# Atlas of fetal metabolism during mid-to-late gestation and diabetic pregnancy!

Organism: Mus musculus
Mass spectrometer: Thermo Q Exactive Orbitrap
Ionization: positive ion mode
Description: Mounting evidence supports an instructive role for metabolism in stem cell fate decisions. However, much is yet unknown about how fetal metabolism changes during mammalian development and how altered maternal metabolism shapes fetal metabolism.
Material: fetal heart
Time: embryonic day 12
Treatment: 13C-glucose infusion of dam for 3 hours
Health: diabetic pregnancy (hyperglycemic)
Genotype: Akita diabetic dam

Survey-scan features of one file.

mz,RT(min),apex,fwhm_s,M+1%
192.087,6.87,2.6e4,19,-
191.111,6.87,2.3e4,35,-
188.092,6.87,2.2e4,22,-
164.030,6.92,3.1e5,12,-
223.093,6.92,3.1e5,15,14
186.107,6.92,2.8e5,15,-
669.181,6.92,2.3e5,22,45
302.071,6.92,2.2e5,12,-
274.092,6.92,2.0e5,15,14
255.118,6.92,1.9e5,15,-
302.145,6.92,1.7e5,12,-
276.192,6.92,1.7e5,19,-
145.050,6.92,1.6e5,15,-
310.113,6.92,1.6e5,18,-
292.103,6.92,1.5e5,12,-
285.130,6.92,1.5e5,15,-
120.101,6.92,1.3e5,12,-
162.076,6.92,1.2e5,15,-
202.069,6.92,1.1e5,22,-
256.166,6.92,1.0e5,35,-
338.050,6.92,1.0e5,19,-
707.077,6.92,9.3e4,19,-
296.098,6.92,9.0e4,15,-
181.034,6.92,8.7e4,15,-
183.097,6.92,8.5e4,15,-
231.098,6.92,7.6e4,37,-
314.147,6.92,7.6e4,100,-
218.045,6.92,7.3e4,15,-
178.071,6.92,6.8e4,12,-
256.122,6.92,6.4e4,15,-
120.048,6.92,6.3e4,15,-
336.053,6.92,6.1e4,15,-
221.043,6.92,5.9e4,25,-
240.108,6.92,5.8e4,12,-
257.125,6.92,5.7e4,12,-
216.087,6.92,5.7e4,22,-
127.039,6.92,5.6e4,12,-
721.056,6.92,5.6e4,19,-
332.075,6.92,5.2e4,22,-
187.060,6.92,5.2e4,12,-
148.061,6.92,5.0e4,19,-
158.081,6.92,4.8e4,141,-
222.097,6.92,4.7e4,15,-
349.118,6.92,4.6e4,22,-
237.108,6.92,4.6e4,15,-
226.129,6.92,4.5e4,19,-
144.066,6.92,4.4e4,67,-
183.044,6.92,4.4e4,19,-
120.074,6.92,4.2e4,12,-
190.083,6.92,4.1e4,12,-
376.343,6.92,4.0e4,15,-
497.060,6.92,3.9e4,15,-
342.045,6.92,3.8e4,12,-
499.057,6.92,3.7e4,15,-
242.124,6.92,3.6e4,12,-
156.052,6.92,3.2e4,12,-
220.064,6.92,3.0e4,12,-
209.082,6.92,3.0e4,16,-
79.451,6.92,3.0e4,12,-
79.007,6.92,2.9e4,15,-
156.984,6.92,2.8e4,19,-
168.069,6.92,2.8e4,45,-
316.151,6.92,2.8e4,18,-
246.134,6.92,2.7e4,45,-
300.129,6.97,2.4e5,15,-
212.062,6.97,2.4e5,22,-
330.140,6.97,2.3e5,15,-
304.100,6.97,2.0e5,15,-
219.027,6.97,1.8e5,19,-
234.097,6.97,1.6e5,18,-
360.150,6.97,1.5e5,15,-
193.095,6.97,1.4e5,25,-
249.037,6.97,1.4e5,19,-
212.012,6.97,1.4e5,12,-
213.095,6.97,1.3e5,25,-
206.063,6.97,1.2e5,25,-
212.126,6.97,1.2e5,19,-
215.067,6.97,1.0e5,18,-
401.215,6.97,9.5e4,22,-
135.067,6.97,9.0e4,31,-
307.026,6.97,7.3e4,22,-
240.118,6.97,7.2e4,18,-
121.063,6.97,7.0e4,19,-
284.082,6.97,6.4e4,44,-
237.077,6.97,6.0e4,22,-
261.138,6.97,5.5e4,15,-
225.047,6.97,4.6e4,19,-
209.069,6.97,4.6e4,22,-
161.092,6.97,4.6e4,18,-
219.098,6.97,4.4e4,22,-
674.136,6.97,4.3e4,25,-
252.048,6.97,3.7e4,12,-
212.140,6.97,3.4e4,29,-
206.103,6.97,3.0e4,29,-
208.089,6.97,3.0e4,18,-
218.103,6.97,2.8e4,28,-
225.074,6.97,2.7e4,19,-
179.064,6.97,2.4e4,45,-
136.062,6.97,1.9e4,38,-
306.116,7.02,3.0e5,15,26
315.159,7.02,1.8e5,22,-
212.106,7.02,1.5e5,59,-
247.140,7.02,1.2e5,22,-
312.136,7.02,1.2e5,15,-
176.092,7.02,1.1e5,22,-
120.082,7.02,1.1e5,12,-
279.048,7.02,1.0e5,12,-
102.128,7.02,9.4e4,28,-
440.061,7.02,8.7e4,16,-
244.080,7.02,8.5e4,19,-
124.087,7.02,7.7e4,279,-
771.212,7.02,6.3e4,12,-
358.198,7.02,5.7e4,12,-
338.183,7.02,5.5e4,19,-
312.117,7.02,5.4e4,13,-
495.222,7.02,5.0e4,15,-
120.084,7.02,4.2e4,13,-
389.136,7.02,3.3e4,16,-
294.118,7.02,3.2e4,19,-
330.170,7.02,3.1e4,38,-
174.076,7.02,2.7e4,15,-
735.236,7.08,1.3e5,16,40
174.088,7.08,1.2e5,22,-
502.146,7.08,1.1e5,16,-
219.048,7.08,1.0e5,19,-
219.134,7.08,9.4e4,19,-
474.162,7.08,7.0e4,13,-
383.116,7.08,4.4e4,19,-
469.198,7.13,2.4e5,16,-
405.069,7.13,1.8e5,19,-
361.088,7.13,1.6e5,25,-
104.107,7.13,1.3e5,13,-
258.141,7.13,1.1e5,22,-
269.095,7.13,8.1e4,13,-
120.050,7.13,7.5e4,25,-
445.164,7.13,7.3e4,19,-
251.124,7.13,6.1e4,16,-
172.153,7.13,3.7e4,54,-
124.999,7.19,2.9e5,22,-
262.103,7.19,1.4e5,16,-
873.280,7.19,1.1e5,19,43
98.984,7.19,9.4e4,13,-
283.110,7.19,8.1e4,19,-
86.096,7.19,7.7e4,16,-
90.063,7.19,7.0e4,25,-
71.073,7.19,6.7e4,16,-
132.049,7.19,6.3e4,13,-
90.044,7.19,6.3e4,25,-
248.170,7.19,2.5e4,13,-
258.128,7.24,2.8e5,37,-
446.159,7.24,2.3e5,25,29
258.051,7.24,2.2e5,16,-
184.073,7.24,1.5e5,22,-
452.180,7.24,9.6e4,22,-
258.145,7.24,9.2e4,19,-
472.135,7.24,8.5e4,16,-
86.061,7.24,7.7e4,41,-
114.055,7.24,6.8e4,19,-
132.025,7.24,5.0e4,13,-
165.139,7.24,4.3e4,28,-
245.081,7.29,1.7e5,25,-
398.034,7.29,1.7e5,22,-
258.133,7.29,1.5e5,25,-
258.083,7.29,9.7e4,31,-
332.091,7.29,9.2e4,41,-
747.235,7.29,4.5e4,13,-
328.187,7.29,4.5e4,12,-
166.062,7.29,3.3e4,22,-
189.087,7.29,3.2e4,22,-
90.046,7.34,2.0e5,16,-
315.149,7.34,2.0e5,31,-
523.049,7.34,1.6e5,13,-
90.078,7.34,1.3e5,16,-
90.058,7.34,1.1e5,22,-
705.224,7.34,1.1e5,19,50
91.052,7.34,8.2e4,16,-
87.079,7.34,7.9e4,22,-
405.209,7.34,7.7e4,22,-
257.080,7.34,7.2e4,16,-
72.056,7.34,6.4e4,16,-
774.078,7.34,4.6e4,28,-
233.113,7.34,4.6e4,37,-
131.082,7.34,4.3e4,31,-
196.061,7.34,4.0e4,37,-
258.152,7.39,3.1e5,12,-
132.055,7.39,2.7e5,22,-
715.129,7.39,2.5e5,15,29
114.067,7.39,2.5e5,25,-
230.096,7.39,2.3e5,25,-
343.165,7.39,2.0e5,22,-
84.045,7.39,8.7e4,19,-
258.215,7.39,7.0e4,22,-
406.128,7.39,6.8e4,15,-
593.123,7.39,6.2e4,15,-
148.043,7.39,6.1e4,15,-
718.138,7.39,6.0e4,12,-
93.056,7.39,4.7e4,16,-
115.050,7.39,3.2e4,22,-
127.022,7.45,2.9e5,19,-
129.066,7.45,2.8e5,21,11
126.017,7.45,2.6e5,9,-
125.985,7.45,1.9e5,25,-
147.068,7.45,1.8e5,28,-
170.058,7.45,1.8e5,25,-
90.047,7.45,1.5e5,12,-
126.012,7.45,1.0e5,13,-
126.036,7.45,9.8e4,15,-
468.109,7.45,9.2e4,18,-
126.030,7.45,7.4e4,22,-
217.130,7.45,6.7e4,21,-
156.073,7.45,5.6e4,40,-
90.050,7.45,4.6e4,18,-
195.123,7.45,3.8e4,101,-
862.111,7.45,3.6e4,19,-
626.081,7.50,3.2e5,22,-
147.101,7.50,2.3e5,28,-
132.090,7.50,1.9e5,18,-
518.093,7.50,1.3e5,25,-
127.020,7.50,1.2e5,28,-
725.197,7.50,1.2e5,34,-
393.078,7.50,1.1e5,19,-
751.095,7.50,8.6e4,22,-
628.078,7.50,6.1e4,22,-
503.063,7.50,6.0e4,15,-
296.117,7.50,5.1e4,50,-
212.137,7.50,3.1e4,28,-
126.017,7.55,2.7e5,12,-
147.052,7.55,2.7e5,25,-
610.086,7.55,2.6e5,25,16
147.125,7.55,2.4e5,15,-
167.049,7.55,2.2e5,28,-
735.100,7.55,1.7e5,22,21
272.091,7.55,1.1e5,22,-
212.085,7.55,1.1e5,31,-
360.056,7.55,8.8e4,22,-
126.033,7.55,7.7e4,18,-
237.038,7.55,6.7e4,22,-
130.043,7.55,6.3e4,9,-
278.100,7.55,6.0e4,25,-
189.124,7.55,5.8e4,25,-
146.934,7.55,5.4e4,18,-
147.219,7.55,4.5e4,22,-
707.606,7.55,2.5e4,15,-
485.072,7.60,2.6e5,25,14
101.072,7.60,2.4e5,28,-
272.080,7.60,1.5e5,28,25
92.017,7.60,1.2e5,25,-
860.115,7.60,9.1e4,22,-
149.063,7.60,6.2e4,18,-
469.074,7.60,5.3e4,18,-
131.047,7.60,4.9e4,22,-
246.022,7.60,4.9e4,15,-
520.087,7.60,4.6e4,22,-
173.092,7.60,4.4e4,25,-
111.027,7.60,4.1e4,15,-
594.091,7.60,3.6e4,12,-
111.025,7.60,2.9e4,22,-
74.097,7.60,2.4e4,59,-
278.125,7.65,2.2e5,25,19
147.084,7.65,2.2e5,22,-
789.131,7.65,1.9e5,22,34
147.063,7.65,1.6e5,28,-
123.056,7.65,1.5e5,28,-
321.115,7.65,1.4e5,28,-
73.790,7.65,1.4e5,12,-
559.159,7.65,1.4e5,25,-
132.035,7.65,1.2e5,15,-
126.059,7.65,1.2e5,28,-
130.033,7.65,1.1e5,15,-
522.121,7.65,1.1e5,22,-
762.246,7.65,8.2e4,34,46
212.087,7.65,8.1e4,31,-
130.055,7.65,7.9e4,16,-
542.069,7.65,7.4e4,18,-
136.062,7.65,7.3e4,25,-
726.200,7.65,5.3e4,28,-
208.118,7.65,5.1e4,22,-
351.080,7.65,4.6e4,22,-
772.149,7.65,4.4e4,22,-
87.056,7.65,3.3e4,38,-
237.196,7.65,3.2e4,22,-
73.902,7.65,2.7e4,12,-
358.164,7.70,2.9e5,31,-
190.119,7.70,2.9e5,25,-
147.090,7.70,1.9e5,25,-
171.077,7.70,1.2e5,28,-
914.147,7.70,1.1e5,19,-
130.066,7.70,1.1e5,22,-
367.150,7.70,5.5e4,22,-
508.104,7.70,5.3e4,37,-
426.048,7.70,3.9e4,19,-
598.100,7.70,3.3e4,18,-
257.150,7.70,3.1e4,25,-
219.040,7.70,2.8e4,16,-
506.127,7.70,2.0e4,12,-
118.069,7.70,2.0e4,19,-
126.008,7.75,1.0e5,31,-
323.145,7.75,6.9e4,22,-
130.035,7.75,6.2e4,25,-
167.034,7.75,4.9e4,16,-
116.035,7.75,4.5e4,25,-
633.119,7.75,3.3e4,12,-
134.058,7.75,3.2e4,13,-
272.172,7.75,2.8e4,22,-
382.039,7.75,2.5e4,19,-
228.124,7.75,2.0e4,16,-
473.120,7.81,2.3e5,19,21
220.082,7.81,9.7e4,25,-
212.128,7.81,8.5e4,59,-
268.103,7.81,4.9e4,25,-
112.051,7.81,2.7e4,16,-
110.072,7.86,2.8e5,49,-
413.090,7.86,1.0e5,16,-
361.183,7.86,9.9e4,19,-
155.043,7.86,8.6e4,19,-
169.058,7.86,8.1e4,22,-
157.074,7.86,7.5e4,41,-
156.098,7.86,7.0e4,25,-
146.166,7.86,6.4e4,99,-
397.095,7.86,5.1e4,13,-
266.124,7.86,5.1e4,22,-
156.024,7.86,4.1e4,31,-
344.149,7.86,3.8e4,19,-
301.134,7.86,2.8e4,16,-
111.056,7.86,2.5e4,28,-
315.159,7.91,1.6e5,22,19
231.065,7.91,1.0e5,13,-
301.143,7.91,9.5e4,19,-
219.098,7.91,8.9e4,16,-
245.113,7.91,6.7e4,19,-
87.045,7.91,5.5e4,16,-
212.176,7.91,5.4e4,22,-
233.077,7.91,4.9e4,13,-
434.144,7.91,4.0e4,13,-
419.110,7.91,3.5e4,16,-
326.108,7.91,2.4e4,16,-
190.071,7.96,2.5e5,22,-
293.092,7.96,1.5e5,22,-
270.064,7.96,1.1e5,28,28
295.114,7.96,1.1e5,25,-
201.054,7.96,9.2e4,12,-
310.057,7.96,9.0e4,25,-
265.024,7.96,8.4e4,16,-
393.118,7.96,7.0e4,12,-
156.056,7.96,6.2e4,47,-
296.091,7.96,5.4e4,19,-
276.085,7.96,4.6e4,19,-
316.077,7.96,4.1e4,12,-
156.102,7.96,3.3e4,25,-
435.128,8.02,3.2e5,18,-
148.040,8.02,2.5e5,12,-
359.148,8.02,2.2e5,34,-
148.012,8.02,1.8e5,28,-
436.132,8.02,1.5e5,18,-
437.135,8.02,1.4e5,21,-
273.075,8.02,1.3e5,21,-
441.149,8.02,1.2e5,21,-
146.981,8.02,9.9e4,120,-
263.050,8.02,8.4e4,43,-
438.138,8.02,8.0e4,18,-
363.107,8.02,6.0e4,9,-
305.101,8.02,5.9e4,19,-
763.230,8.02,5.5e4,31,-
238.045,8.02,5.3e4,15,-
148.056,8.07,1.9e5,25,-
309.088,8.07,1.7e5,25,-
175.072,8.07,1.4e5,24,-
148.036,8.07,9.7e4,15,-
148.084,8.07,8.4e4,43,-
152.049,8.07,7.8e4,18,-
149.044,8.07,7.1e4,28,-
168.033,8.07,5.9e4,22,-
149.015,8.07,3.7e4,31,-
150.018,8.07,2.8e4,28,-
148.054,8.12,2.5e5,12,-
477.162,8.12,2.4e5,18,-
184.053,8.12,2.3e5,21,-
799.243,8.12,2.2e5,25,-
493.123,8.12,1.9e5,25,34
184.273,8.12,1.4e5,15,-
88.113,8.12,1.3e5,18,-
202.071,8.12,1.1e5,28,-
339.108,8.12,1.0e5,18,-
654.207,8.12,9.0e4,15,-
148.069,8.12,8.7e4,28,-
474.151,8.12,8.3e4,21,-
331.126,8.12,7.9e4,22,-
596.156,8.12,7.7e4,15,-
578.227,8.12,7.5e4,15,-
184.183,8.12,7.5e4,22,-
499.144,8.12,7.3e4,25,-
149.112,8.12,5.6e4,21,-
104.062,8.12,5.5e4,25,-
764.232,8.12,5.5e4,25,-
184.282,8.12,5.0e4,25,-
148.049,8.12,4.9e4,25,-
252.108,8.12,4.8e4,21,-
150.116,8.12,4.5e4,21,-
164.092,8.12,4.5e4,28,-
131.034,8.12,4.1e4,21,-
